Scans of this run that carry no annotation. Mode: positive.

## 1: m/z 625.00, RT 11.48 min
mz_array: [98.962, 100.076, 124.088, 201.047, 279.094, 301.077, 369.298, 399.309, 405.309, 413.325, 425.288, 426.292, 427.295, 443.336, 457.351, 458.355, 487.361, 501.377, 525.350, 525.853, 545.404, 589.431]
intensity_array: [59, 62, 43, 86, 94, 31, 59, 31, 106, 149, 1000, 215, 31, 49, 196, 41, 33, 123, 57, 36, 58, 33]

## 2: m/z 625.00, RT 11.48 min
mz_array: [98.962, 100.076, 124.087, 201.046, 279.094, 369.299, 405.309, 413.325, 425.288, 426.291, 443.334, 457.349, 458.354, 501.377, 525.351, 525.853, 545.403]
intensity_array: [61, 70, 40, 78, 77, 59, 108, 142, 1000, 213, 51, 175, 35, 107, 59, 33, 50]

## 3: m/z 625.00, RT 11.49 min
mz_array: [58.029, 69.994, 81.071, 89.061, 95.086, 98.962, 100.077, 100.957, 124.087, 124.966, 201.048, 279.095, 301.077, 369.300, 405.311, 413.325, 425.289, 426.292, 443.334, 457.352, 458.355, 487.367, 501.380, 525.350, 525.854, 545.404]
intensity_array: [56, 88, 34, 31, 31, 145, 159, 49, 68, 38, 117, 114, 36, 88, 100, 158, 1000, 201, 62, 189, 36, 42, 104, 72, 42, 47]

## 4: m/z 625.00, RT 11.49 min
mz_array: [98.961, 100.076, 100.957, 124.088, 133.087, 171.139, 201.046, 279.093, 301.078, 369.297, 399.309, 405.309, 413.324, 414.330, 425.287, 426.291, 429.263, 443.335, 457.349, 458.352, 479.264, 487.361, 501.376, 502.381, 525.349, 525.851, 545.403, 589.428]
intensity_array: [94, 109, 33, 72, 38, 34, 133, 152, 46, 132, 49, 110, 204, 38, 1000, 194, 35, 104, 282, 46, 34, 59, 137, 36, 128, 67, 68, 51]

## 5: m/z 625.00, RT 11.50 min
mz_array: [98.962, 100.076, 100.958, 124.087, 133.087, 201.047, 229.143, 279.094, 280.098, 301.076, 369.297, 370.301, 399.310, 405.308, 413.324, 414.331, 425.287, 426.292, 443.335, 457.349, 458.353, 487.360, 501.375, 525.350, 525.852, 531.387, 545.405, 589.429]
intensity_array: [295, 287, 100, 215, 128, 578, 94, 593, 89, 150, 581, 99, 118, 90, 625, 115, 1000, 197, 252, 764, 167, 153, 401, 314, 185, 92, 199, 171]

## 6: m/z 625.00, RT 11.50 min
mz_array: [98.962, 100.076, 100.958, 124.088, 124.965, 133.087, 201.048, 229.143, 279.094, 301.076, 369.298, 370.301, 399.309, 413.324, 414.328, 425.287, 426.293, 443.335, 457.349, 458.354, 479.263, 487.361, 501.376, 502.379, 525.351, 525.852, 545.403, 589.429]
intensity_array: [355, 379, 115, 296, 123, 170, 493, 131, 520, 167, 1000, 172, 173, 864, 142, 759, 136, 351, 980, 193, 140, 208, 503, 108, 478, 250, 311, 229]

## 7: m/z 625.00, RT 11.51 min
mz_array: [98.962, 100.076, 100.957, 124.087, 133.087, 201.047, 229.141, 279.094, 301.077, 369.298, 370.303, 399.310, 413.324, 414.327, 425.288, 443.334, 457.348, 458.352, 473.349, 479.263, 487.360, 501.376, 502.380, 525.350, 525.854, 531.389, 545.403, 589.429]
intensity_array: [293, 337, 93, 223, 144, 479, 110, 486, 161, 1000, 158, 168, 803, 167, 407, 282, 880, 189, 83, 113, 190, 491, 115, 379, 220, 97, 267, 256]

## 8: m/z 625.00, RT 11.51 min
mz_array: [98.962, 100.076, 124.087, 133.085, 201.046, 229.142, 279.094, 301.075, 369.298, 370.301, 399.309, 413.324, 414.329, 425.287, 443.335, 457.348, 458.352, 479.262, 487.361, 501.376, 502.379, 525.350, 525.851, 531.388, 545.403, 581.243, 589.430, 590.433]
intensity_array: [307, 326, 239, 140, 487, 108, 515, 109, 1000, 179, 166, 873, 167, 307, 271, 946, 212, 99, 181, 582, 131, 331, 189, 102, 404, 216, 393, 100]

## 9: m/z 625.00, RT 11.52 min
mz_array: [98.962, 100.076, 124.088, 133.086, 201.047, 229.143, 279.094, 301.077, 369.298, 370.301, 399.309, 413.324, 414.328, 425.287, 443.336, 457.350, 458.355, 479.263, 487.361, 501.378, 502.380, 525.350, 525.850, 545.403, 581.243, 582.248, 589.429, 590.433]
intensity_array: [274, 287, 209, 110, 509, 117, 569, 171, 855, 119, 151, 983, 161, 215, 252, 1000, 215, 110, 171, 613, 106, 311, 164, 467, 551, 156, 426, 96]

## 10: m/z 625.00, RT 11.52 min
mz_array: [98.962, 100.076, 124.087, 133.087, 201.047, 279.094, 301.077, 369.298, 370.303, 399.308, 413.324, 414.327, 425.288, 443.335, 457.349, 458.354, 487.363, 501.377, 502.381, 525.180, 525.351, 525.854, 545.401, 546.407, 581.243, 582.246, 589.428, 590.430]
intensity_array: [163, 195, 124, 97, 314, 303, 82, 545, 106, 82, 787, 146, 145, 145, 733, 167, 92, 482, 95, 150, 199, 117, 356, 96, 1000, 228, 345, 91]

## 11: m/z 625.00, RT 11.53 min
mz_array: [98.962, 100.075, 124.088, 133.086, 201.047, 279.094, 301.076, 369.298, 399.309, 413.324, 414.329, 425.288, 443.335, 457.350, 458.354, 487.361, 501.377, 502.382, 525.181, 525.350, 525.853, 545.403, 546.408, 581.244, 582.246, 583.251, 589.429, 590.435]
intensity_array: [78, 86, 61, 44, 133, 142, 49, 211, 35, 359, 77, 45, 73, 385, 80, 47, 267, 59, 195, 80, 49, 216, 46, 1000, 274, 47, 188, 51]

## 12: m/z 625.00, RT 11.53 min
mz_array: [98.962, 100.076, 201.047, 279.093, 369.299, 413.324, 414.329, 443.335, 457.350, 458.353, 501.376, 502.380, 525.180, 525.351, 526.184, 545.403, 581.243, 582.246, 583.249, 589.429]
intensity_array: [36, 45, 61, 63, 84, 178, 32, 31, 213, 45, 156, 30, 199, 42, 39, 118, 1000, 289, 54, 90]

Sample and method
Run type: pooled QC
Method: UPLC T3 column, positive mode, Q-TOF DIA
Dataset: CoverCrop RootExudates LCMS/MS DIA
Keywords: cover crops, root exudates
